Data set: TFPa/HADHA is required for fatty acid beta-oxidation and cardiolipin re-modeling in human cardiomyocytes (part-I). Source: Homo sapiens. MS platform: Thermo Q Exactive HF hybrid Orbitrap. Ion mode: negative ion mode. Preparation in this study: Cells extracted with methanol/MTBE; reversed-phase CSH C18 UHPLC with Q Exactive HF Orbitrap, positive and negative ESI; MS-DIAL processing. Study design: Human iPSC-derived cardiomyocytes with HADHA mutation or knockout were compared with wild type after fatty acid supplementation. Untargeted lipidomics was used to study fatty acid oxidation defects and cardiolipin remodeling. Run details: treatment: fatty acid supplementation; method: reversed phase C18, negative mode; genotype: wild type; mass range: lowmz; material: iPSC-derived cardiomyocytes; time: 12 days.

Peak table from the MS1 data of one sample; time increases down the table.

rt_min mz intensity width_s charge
11.56 299.150 1.1e5 5 -
11.56 359.031 1.1e5 5 -
11.56 201.077 1.1e5 2 -
11.56 403.198 1.1e5 3 -
11.56 493.266 1.1e5 6 -
11.56 319.176 1.1e5 6 -
11.56 110.035 1.1e5 6 -
11.57 269.088 8.0e5 7 1
11.57 166.032 7.2e5 6 -
11.57 291.008 4.4e5 16 -
11.57 113.060 3.3e5 9 -
11.57 341.128 2.6e5 7 -
11.57 277.028 2.5e5 10 -
11.57 172.957 2.4e5 2 -
11.57 259.119 2.2e5 7 -
11.57 363.202 2.0e5 5 -
11.57 321.155 1.9e5 7 -
11.57 273.135 1.8e5 5 -
11.57 375.203 1.8e5 3 -
11.57 266.963 1.7e5 2 -
11.57 104.953 1.6e5 4 -
11.57 274.181 1.5e5 5 -
11.57 215.092 1.5e5 4 -
11.57 405.213 1.5e5 7 -
11.57 303.145 1.4e5 5 -
11.57 141.046 1.4e5 15 -
11.57 347.171 1.4e5 6 -
11.57 345.156 1.3e5 6 -
11.57 440.998 1.3e5 3 -
11.57 157.011 1.3e5 3 -
11.57 587.508 1.3e5 6 -
11.57 373.187 1.2e5 6 -
11.57 239.059 1.2e5 3 -
11.57 226.054 1.2e5 5 -
11.57 417.213 1.2e5 3 -
11.57 440.284 1.1e5 2 -
11.57 140.979 1.1e5 5 -
11.58 316.984 1.5e5 5 -
11.58 252.947 1.5e5 12 -
11.59 212.093 2.7e5 24 -
11.59 241.108 2.2e5 9 -
11.59 140.985 2.1e5 4 -
11.59 240.106 1.6e5 8 -
11.59 285.271 1.1e5 7 -
11.59 142.019 7.9e5 87 -
11.59 344.979 4.7e5 9 -
11.59 143.020 1.9e5 7 -
11.59 115.075 1.4e5 4 -
11.59 185.042 1.4e5 6 -
11.59 203.023 1.3e5 8 -
11.59 173.081 1.2e5 4 -
11.59 421.208 1.1e5 7 -
11.59 275.150 1.1e5 8 -
11.59 419.229 1.1e5 7 -
11.59 300.127 1.1e5 7 -
11.60 212.129 6.5e5 2 -
11.60 155.001 2.9e5 65 -
11.60 197.048 1.9e5 8 -
11.60 426.982 1.7e5 5 -
11.60 129.055 1.6e5 8 -
11.60 209.067 1.6e5 6 -
11.60 305.161 1.6e5 5 -
11.60 334.951 1.6e5 6 -
11.60 352.213 1.6e5 2 -
11.60 412.967 1.5e5 4 -
11.60 208.353 1.3e5 2 -
11.60 319.140 1.2e5 3 -
11.60 217.108 1.1e5 7 -
11.61 337.312 2.7e5 6 1
11.61 256.083 2.3e5 7 -
11.61 291.044 1.8e5 15 -
11.61 156.990 1.7e5 11 -
11.61 449.240 1.6e5 3 -
11.61 391.144 1.4e5 3 -
11.61 199.170 1.4e5 4 -
11.61 558.329 1.4e5 4 -
11.61 615.539 1.3e5 3 -
11.61 393.214 1.2e5 5 -
11.61 166.983 1.2e5 9 -
11.62 141.052 4.3e5 6 -
11.62 212.056 2.7e5 4 -
11.62 302.969 1.3e5 5 -
11.63 234.976 9.8e5 239 -
11.63 245.984 1.1e5 5 -
11.63 185.081 1.9e5 9 -
11.64 212.021 6.8e5 6 -
11.64 141.048 1.1e5 6 -
11.64 140.986 1.0e5 3 -
11.65 114.935 2.3e5 6 -
11.65 119.024 1.9e5 19 -
11.66 121.943 2.2e5 4 -
11.66 117.045 1.5e5 2 -
11.66 157.051 1.4e5 4 -
11.66 391.312 1.4e5 8 -
11.66 171.066 1.4e5 2 -
11.66 209.004 4.2e5 79 -
11.66 212.926 2.0e5 3 -
11.66 211.228 1.9e5 3 -
11.66 144.027 1.7e5 4 -
11.66 933.727 1.5e5 8 -
11.66 146.035 1.1e5 2 -
11.67 185.911 2.1e5 4 -
11.67 244.953 1.3e5 5 -
11.67 373.010 1.2e5 2 -
11.67 533.406 1.1e5 5 -
11.67 352.978 1.0e5 2 -
11.69 492.362 9.3e5 21 -
11.70 139.006 7.0e5 24 -
11.70 134.046 2.4e5 16 -
11.70 102.956 2.2e5 23 -
11.70 445.354 1.1e5 11 -
11.70 212.017 7.8e5 7 -
11.70 158.938 2.3e5 3 -
11.70 208.354 1.4e5 3 -
11.70 215.896 1.3e5 2 -
11.74 212.928 1.5e5 10 -
11.74 114.935 2.1e5 14 -
11.74 211.228 1.7e5 5 -
11.74 558.330 1.3e5 4 -
11.74 316.984 1.1e5 5 -
11.75 469.266 1.7e5 13 -
11.76 139.006 8.2e5 4 -
11.76 394.263 6.3e5 40 -
11.76 450.315 4.6e5 21 -
11.76 269.213 2.0e5 3 -
11.76 311.296 1.9e5 2 -
11.76 465.327 1.7e5 4 -
11.76 351.252 1.6e5 3 -
11.76 212.097 1.4e5 7 -
11.76 212.049 1.4e5 5 -
11.76 297.280 1.4e5 5 -
11.76 215.899 1.3e5 13 -
11.76 391.430 1.3e5 4 -
11.76 252.947 1.3e5 3 -
11.76 941.786 1.2e5 5 -
11.77 212.134 4.5e5 3 -
11.77 109.040 2.5e5 13 -
11.77 493.360 2.3e5 5 -
11.77 805.625 1.3e5 3 1
11.77 208.351 1.5e5 15 -
11.77 332.271 1.3e5 5 -
11.77 141.046 1.2e5 20 -
11.77 706.557 1.2e5 4 -
11.77 380.273 1.0e5 3 -
11.78 135.035 1.5e5 9 -
11.79 211.226 1.2e5 6 -
11.80 605.447 1.6e5 4 -
11.80 482.333 1.2e5 4 -
11.80 253.217 1.0e5 7 -
11.80 212.019 7.4e5 9 1
11.81 329.191 1.1e5 6 -
11.84 266.963 1.2e5 3 -
11.84 483.328 1.1e5 9 -
11.84 129.975 2.6e5 15 -
11.85 139.006 9.9e5 4 -
11.85 220.020 2.2e5 23 -
11.85 778.597 1.1e5 7 -
11.86 212.926 1.9e5 6 -
11.86 211.228 1.9e5 5 -
11.87 222.017 1.1e5 5 -
11.87 130.951 1.1e5 4 -
11.88 395.266 1.6e5 11 -
11.88 339.327 1.2e5 5 -
11.89 394.288 2.9e5 6 -
11.89 134.894 1.7e5 3 -
11.89 933.728 1.6e5 2 -
11.89 605.447 1.3e5 4 -
11.90 112.984 8.4e5 2 -
11.90 106.040 2.3e5 13 -
11.90 141.019 1.3e5 4 -
11.90 157.970 1.1e5 4 -
11.91 344.979 1.1e5 3 -
11.91 208.350 1.3e5 5 -
11.92 439.284 1.4e5 7 -
11.92 192.958 1.0e5 3 -
11.93 1002.810 1.3e5 4 -
11.93 578.417 1.2e5 3 -
11.94 134.046 3.2e5 15 -
11.95 112.984 8.0e5 12 -
11.95 391.312 1.3e5 7 -
11.95 121.943 3.2e5 49 -
11.95 1115.894 2.7e5 5 -
11.95 481.331 2.4e5 20 1
11.95 620.465 1.5e5 2 -
11.95 533.406 1.1e5 5 -
11.96 705.554 2.1e5 10 -
11.96 391.429 1.2e5 21 -
11.96 453.235 1.1e5 3 -
11.97 368.247 7.4e5 41 -
11.97 140.985 1.5e5 12 -
11.97 892.682 1.4e5 5 -
11.97 391.148 1.2e5 7 -
11.97 941.786 1.2e5 6 -
11.99 329.191 1.1e5 5 -
12.00 212.017 7.4e5 9 -
12.00 100.925 1.4e5 8 -
12.00 289.129 1.2e5 2 -
12.01 125.042 1.0e5 5 -
12.02 819.641 3.3e5 8 1
12.02 619.462 2.5e5 19 -
12.02 777.593 2.1e5 5 -
12.02 340.940 2.0e5 10 -
12.02 891.681 1.8e5 4 -
12.02 226.963 1.6e5 17 -
12.02 1001.808 1.5e5 2 -
12.02 158.891 1.5e5 5 -
12.02 329.176 1.4e5 3 -
12.02 215.900 1.3e5 10 -
12.02 871.924 1.1e5 6 -
12.02 1102.883 1.0e5 3 -
12.02 221.154 1.0e5 4 -
12.03 159.012 1.3e5 8 -
12.04 391.312 1.3e5 5 -
12.06 211.227 2.2e5 4 -
12.06 212.021 6.5e5 5 -
12.06 212.093 2.1e5 6 -
12.06 212.052 1.3e5 4 -
12.07 212.100 1.2e5 7 -
12.08 1074.850 1.8e5 5 1
12.08 132.922 1.1e5 7 -
12.09 1013.826 1.7e5 9 1
12.09 933.727 1.6e5 7 -
12.09 244.953 1.1e5 8 -
12.10 212.020 6.7e5 2 -
12.11 212.097 1.2e5 11 -
12.12 1056.876 2.2e5 12 -
12.12 913.971 1.5e5 5 1
12.12 380.273 1.4e5 3 -
12.12 1073.849 2.6e5 2 -
12.12 1117.896 2.5e5 6 -
12.12 218.931 1.7e5 8 -
12.12 927.986 1.3e5 4 -
12.12 200.997 1.3e5 5 -
12.12 934.730 1.2e5 3 -
12.12 340.236 1.1e5 2 -
12.12 778.596 1.0e5 9 -
12.14 208.352 1.3e5 13 -
12.14 928.989 1.3e5 3 -
12.15 212.056 2.1e5 12 -
12.15 351.252 1.3e5 5 -
12.16 134.046 6.2e5 12 -
12.16 1115.894 5.4e5 9 -
12.16 370.244 3.0e5 30 -
12.16 326.188 1.8e5 4 -
12.16 159.011 1.7e5 7 -
12.16 100.951 1.4e5 11 -
12.16 214.080 5.3e5 43 -
12.16 129.055 2.4e5 4 -
12.16 1118.896 1.4e5 3 -
12.17 1057.876 1.6e5 7 -
12.18 141.018 1.3e5 4 -
12.19 1116.897 4.3e5 9 -
12.19 279.233 1.7e5 13 -
12.19 225.080 1.0e5 5 -
12.19 338.198 1.0e5 12 -
12.19 212.134 6.0e5 23 -
12.19 1055.873 2.8e5 12 -
12.19 365.267 2.2e5 11 -
12.19 956.017 1.8e5 4 1
12.19 212.927 1.6e5 3 -
12.19 204.940 1.3e5 8 -
12.19 508.376 1.3e5 7 -
12.19 312.172 1.3e5 4 -
12.19 323.221 1.1e5 3 -
12.20 970.032 1.9e5 4 1
12.20 331.140 1.4e5 3 -
12.21 215.896 1.1e5 5 -
12.22 325.184 9.0e5 45 -
12.22 119.946 7.5e5 36 -
12.22 998.065 1.8e5 4 -
12.22 465.234 1.2e5 6 -
12.22 423.421 1.1e5 9 -
12.22 271.228 1.1e5 6 -
12.22 587.508 1.1e5 14 -
12.22 311.135 1.0e5 3 -
12.23 273.135 2.7e5 30 -
12.23 407.192 1.6e5 10 -
12.23 135.035 1.4e5 6 -
12.23 447.224 1.3e5 2 -
12.23 435.224 1.3e5 6 -
12.23 340.236 1.1e5 7 -
12.23 111.044 1.1e5 4 -
12.24 421.208 1.6e5 4 -
12.24 315.181 1.1e5 4 -
12.24 377.182 1.1e5 3 -
12.25 212.133 6.2e5 6 -
12.25 317.161 2.9e5 31 -
12.25 297.153 1.9e5 12 -
12.25 221.154 1.3e5 6 -
12.25 187.097 1.3e5 4 -
12.25 195.102 1.2e5 10 -
12.25 287.150 1.2e5 3 -
12.26 135.894 1.7e5 4 -
12.26 999.068 1.6e5 4 -
12.26 137.060 1.6e5 9 -
12.26 391.259 1.4e5 3 -
12.26 377.219 1.3e5 7 -
12.26 196.965 1.1e5 7 -
12.26 391.149 1.0e5 6 -
12.26 345.171 1.0e5 12 -
12.26 1012.080 1.7e5 4 1
12.26 228.205 1.1e5 3 -
12.27 212.021 5.3e5 6 -
12.27 158.966 1.7e5 8 -
12.28 139.075 1.2e5 4 -
12.28 212.049 1.1e5 3 -
12.29 100.925 1.9e5 15 -
12.29 419.229 1.5e5 12 -
12.29 275.150 1.3e5 3 -
12.29 433.208 1.1e5 4 -
12.29 128.034 1.7e5 3 -
12.29 100.913 1.7e5 13 -
12.30 321.156 2.2e5 23 -
12.30 158.967 2.0e5 3 -
12.30 1040.111 1.9e5 3 -
12.30 213.963 1.9e5 9 -
12.30 1055.131 1.7e5 3 -
12.30 185.154 1.2e5 5 -
12.30 461.239 1.2e5 9 -
12.30 309.171 1.1e5 5 -
12.31 134.046 9.0e5 15 -
12.31 363.203 1.7e5 13 -
12.31 1054.128 1.3e5 5 -
12.31 212.097 1.3e5 4 -
12.31 255.196 1.2e5 3 -
12.32 212.017 6.3e5 10 -
12.33 102.931 7.3e5 38 -
12.33 381.374 1.4e5 3 -
12.33 225.113 1.3e5 6 -
12.33 290.036 1.2e5 8 -
12.33 271.119 1.1e5 12 -
12.33 215.092 2.3e5 29 -
12.33 352.213 2.0e5 15 -
12.33 405.213 1.3e5 2 -
12.34 1061.942 3.6e5 2 1
12.34 379.198 2.1e5 34 -
12.34 113.997 2.1e5 2 -
12.34 361.187 1.8e5 20 -
12.34 1082.157 1.8e5 3 1
12.34 114.109 1.5e5 2 -
12.34 247.119 1.0e5 2 -
12.34 164.839 1.0e5 2 -
12.35 263.950 9.0e5 32 -
12.35 119.946 7.9e5 20 -
12.35 290.969 5.4e5 28 -
12.35 223.984 3.6e5 17 -
12.35 130.991 2.3e5 4 -
12.35 162.842 1.6e5 2 -
12.35 1096.173 1.6e5 3 -
12.35 189.861 1.5e5 8 -
12.35 395.192 1.4e5 2 -
12.35 244.953 1.4e5 6 -
12.35 301.166 1.4e5 7 -
12.35 449.239 1.1e5 6 -
12.36 116.920 6.1e5 35 -
12.36 155.070 4.9e5 40 -
12.36 331.176 1.8e5 7 -
12.36 1124.205 1.3e5 2 -
12.36 191.857 1.2e5 7 -
12.36 1138.221 1.2e5 3 -
12.36 212.056 2.0e5 13 -
12.36 389.182 1.1e5 6 -
12.38 403.234 1.0e5 8 -
12.39 313.181 1.1e5 6 -
12.39 100.925 2.0e5 5 -
12.39 229.108 1.4e5 19 -
12.39 329.152 1.4e5 4 -
12.39 473.218 1.2e5 19 -
12.39 437.239 1.1e5 2 -
12.39 357.192 1.1e5 16 -
12.39 233.154 1.1e5 10 -
12.39 270.252 1.1e5 4 -
12.39 393.213 1.1e5 5 -
12.39 153.091 1.0e5 23 -
12.40 375.203 1.5e5 5 -
12.41 447.224 1.3e5 5 -
12.41 1166.253 1.1e5 2 1
12.42 347.171 2.0e5 5 -
12.42 264.951 1.3e5 6 -
12.42 186.113 1.0e5 6 -
12.43 417.322 3.3e5 33 -
12.43 202.939 1.2e5 2 -
12.43 208.351 1.2e5 9 -
12.43 212.100 1.2e5 14 -
12.43 431.229 1.2e5 23 -
12.43 231.087 1.1e5 5 -
12.43 253.217 1.6e5 3 -
12.43 211.097 1.2e5 4 -
12.44 227.092 2.6e5 31 -
12.44 265.148 2.2e5 18 -
12.44 157.086 1.6e5 8 -
12.44 319.140 1.4e5 3 -
12.44 335.172 1.3e5 3 -
12.44 269.140 1.2e5 4 -
12.44 461.240 1.1e5 9 -
12.44 508.376 1.1e5 3 -
12.45 134.046 8.0e5 3 -
12.45 239.096 6.0e5 36 -
12.45 151.039 3.7e5 39 -
12.45 473.283 3.4e5 19 -
